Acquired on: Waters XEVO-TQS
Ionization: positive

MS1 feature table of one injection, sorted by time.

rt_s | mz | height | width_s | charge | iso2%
291 | 238.196 | 2.7e6 | 37 | - | -
291 | 178.001 | 2.6e6 | 22 | - | -
291 | 188.311 | 2.4e6 | 22 | - | -
293 | 58.883 | 4.3e7 | 14 | - | -
293 | 59.267 | 3.7e7 | 14 | - | -
293 | 58.563 | 2.5e7 | 14 | - | -
293 | 59.395 | 2.3e7 | 14 | - | -
293 | 60.036 | 2.3e7 | 14 | - | -
293 | 60.100 | 2.2e7 | 14 | - | -
293 | 59.779 | 2.2e7 | 14 | - | -
293 | 60.164 | 2.1e7 | 14 | - | -
293 | 60.292 | 1.9e7 | 14 | - | -
293 | 147.454 | 1.6e7 | 16 | - | -
293 | 55.873 | 1.2e7 | 14 | - | -
293 | 56.129 | 1.2e7 | 14 | - | -
293 | 55.745 | 1.1e7 | 14 | - | -
293 | 236.019 | 1.0e7 | 106 | - | -
293 | 55.681 | 9.5e6 | 14 | - | -
293 | 147.519 | 8.9e6 | 14 | - | -
293 | 181.587 | 7.5e6 | 18 | - | -
293 | 83.028 | 6.1e6 | 10 | - | -
293 | 55.488 | 5.7e6 | 14 | - | -
293 | 56.385 | 5.2e6 | 10 | - | -
293 | 222.123 | 5.1e6 | 10 | - | -
293 | 82.836 | 5.0e6 | 10 | - | -
293 | 221.931 | 5.0e6 | 10 | - | -
293 | 222.251 | 4.6e6 | 10 | - | -
293 | 128.947 | 3.9e6 | 63 | - | -
293 | 181.716 | 3.6e6 | 55 | - | -
293 | 129.331 | 3.3e6 | 18 | - | -
293 | 194.843 | 3.2e6 | 29 | - | -
293 | 61.060 | 3.2e6 | 10 | - | -
293 | 199.262 | 3.2e6 | 12 | - | -
293 | 184.533 | 3.1e6 | 49 | - | -
293 | 266.243 | 2.9e6 | 18 | - | -
293 | 111.399 | 2.8e6 | 12 | - | -
293 | 138.617 | 2.6e6 | 18 | - | -
293 | 188.952 | 2.6e6 | 24 | - | -
293 | 182.420 | 2.1e6 | 14 | - | -
295 | 145.469 | 3.4e7 | 14 | - | -
295 | 145.533 | 1.5e7 | 18 | - | -
295 | 144.316 | 1.3e7 | 14 | - | -
295 | 146.302 | 1.1e7 | 14 | - | -
295 | 55.809 | 1.1e7 | 14 | - | -
295 | 254.397 | 1.1e7 | 8 | - | -
295 | 144.252 | 1.1e7 | 14 | - | -
295 | 254.589 | 9.5e6 | 6 | - | -
295 | 254.333 | 9.5e6 | 8 | - | -
295 | 253.885 | 8.2e6 | 8 | - | -
295 | 58.370 | 6.7e6 | 10 | - | -
295 | 269.701 | 6.5e6 | 112 | - | -
295 | 144.124 | 6.0e6 | 18 | - | -
295 | 144.188 | 5.9e6 | 16 | - | -
295 | 254.717 | 5.1e6 | 16 | - | -
295 | 222.059 | 4.9e6 | 10 | - | -
295 | 178.257 | 4.8e6 | 39 | - | -
295 | 221.739 | 4.8e6 | 10 | - | -
295 | 82.900 | 4.5e6 | 10 | - | -
295 | 143.996 | 4.1e6 | 31 | - | -
295 | 82.644 | 4.1e6 | 12 | - | -
295 | 194.971 | 4.1e6 | 22 | - | -
295 | 195.228 | 4.1e6 | 35 | - | -
295 | 195.099 | 4.1e6 | 27 | - | -
295 | 195.484 | 3.6e6 | 12 | - | -
295 | 285.069 | 3.4e6 | 98 | - | -
295 | 228.078 | 3.1e6 | 14 | - | -
295 | 181.844 | 3.1e6 | 10 | - | -
295 | 128.626 | 3.1e6 | 16 | - | -
295 | 237.812 | 3.1e6 | 43 | - | -
295 | 195.292 | 3.1e6 | 39 | - | -
295 | 222.507 | 3.0e6 | 8 | - | -
295 | 187.863 | 2.7e6 | 35 | - | -
295 | 188.824 | 2.5e6 | 31 | - | -
295 | 183.637 | 2.4e6 | 31 | - | -
295 | 188.504 | 2.2e6 | 14 | - | -
297 | 254.269 | 1.2e7 | 10 | - | -
297 | 254.077 | 1.1e7 | 8 | - | -
297 | 254.013 | 1.0e7 | 8 | - | -
297 | 254.461 | 9.4e6 | 8 | - | -
297 | 253.949 | 9.1e6 | 8 | - | -
297 | 254.141 | 9.1e6 | 8 | - | -
297 | 254.205 | 8.7e6 | 10 | - | -
297 | 254.525 | 8.5e6 | 8 | - | -
297 | 254.653 | 7.6e6 | 8 | - | -
297 | 253.821 | 6.8e6 | 8 | - | -
297 | 253.757 | 5.2e6 | 16 | - | -
297 | 149.760 | 3.9e6 | 63 | - | -
297 | 238.004 | 3.6e6 | 8 | - | -
299 | 139.834 | 7.9e6 | 14 | - | -
301 | 233.393 | 6.9e6 | 84 | - | -
301 | 140.090 | 6.7e6 | 8 | - | -
301 | 140.218 | 6.2e6 | 8 | - | -
301 | 233.201 | 3.7e6 | 10 | - | -
301 | 233.329 | 3.5e6 | 33 | - | -
301 | 252.924 | 2.8e6 | 20 | - | -
303 | 269.573 | 5.6e6 | 100 | - | -
303 | 140.282 | 3.9e6 | 8 | - | -
303 | 140.346 | 3.1e6 | 18 | - | -
305 | 237.684 | 3.4e6 | 55 | - | -
305 | 237.748 | 2.6e6 | 12 | - | -
